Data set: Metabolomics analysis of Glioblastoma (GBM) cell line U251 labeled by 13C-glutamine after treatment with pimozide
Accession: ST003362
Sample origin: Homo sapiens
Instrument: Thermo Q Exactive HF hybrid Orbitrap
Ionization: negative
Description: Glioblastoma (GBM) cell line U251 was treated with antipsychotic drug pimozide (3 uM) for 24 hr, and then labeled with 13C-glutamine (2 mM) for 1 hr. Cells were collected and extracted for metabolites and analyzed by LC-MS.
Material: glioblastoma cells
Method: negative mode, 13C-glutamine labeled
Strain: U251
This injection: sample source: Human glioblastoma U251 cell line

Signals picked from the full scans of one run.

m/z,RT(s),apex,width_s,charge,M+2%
350.882,371,1.4e5,4,-,-
282.084,371,7.6e5,3,-,-
125.873,371,4.0e5,8,-,-
127.870,371,2.8e5,2,-,-
293.855,371,3.2e5,2,-,-
72.993,371,1.9e5,1,-,-
262.962,371,1.2e6,3,-,-
175.044,371,3.9e5,5,-,-
295.852,371,3.3e5,3,-,-
338.943,371,3.0e5,2,-,-
303.966,371,2.7e5,1,-,-
225.989,371,2.4e5,3,-,-
342.925,371,2.2e5,1,-,-
327.859,371,2.1e5,2,-,-
329.856,371,1.8e5,2,-,-
324.914,371,1.7e5,1,-,-
184.020,371,5.2e5,3,-,-
227.985,371,2.0e5,3,-,-
261.965,372,3.7e5,2,-,-
300.996,372,2.2e5,2,-,-
298.870,372,3.1e5,3,-,-
356.993,372,2.1e5,2,-,-
246.937,372,4.6e5,3,-,-
202.802,372,4.4e5,19,-,-
294.869,372,3.1e5,2,-,-
414.964,372,2.1e5,1,-,-
176.837,372,1.1e6,20,-,-
296.870,372,5.0e5,3,-,-
173.057,372,3.5e5,5,-,-
354.997,372,3.4e5,3,-,-
203.067,372,9.8e5,7,-,-
175.839,372,4.3e5,16,-,-
309.112,372,3.7e5,2,-,-
196.073,372,3.3e5,2,-,-
171.831,372,2.7e5,3,-,-
290.871,372,2.6e5,3,-,-
293.871,372,2.5e5,3,-,-
159.845,372,1.9e5,1,-,-
295.870,373,2.6e5,3,-,-
292.870,373,2.3e5,2,-,-
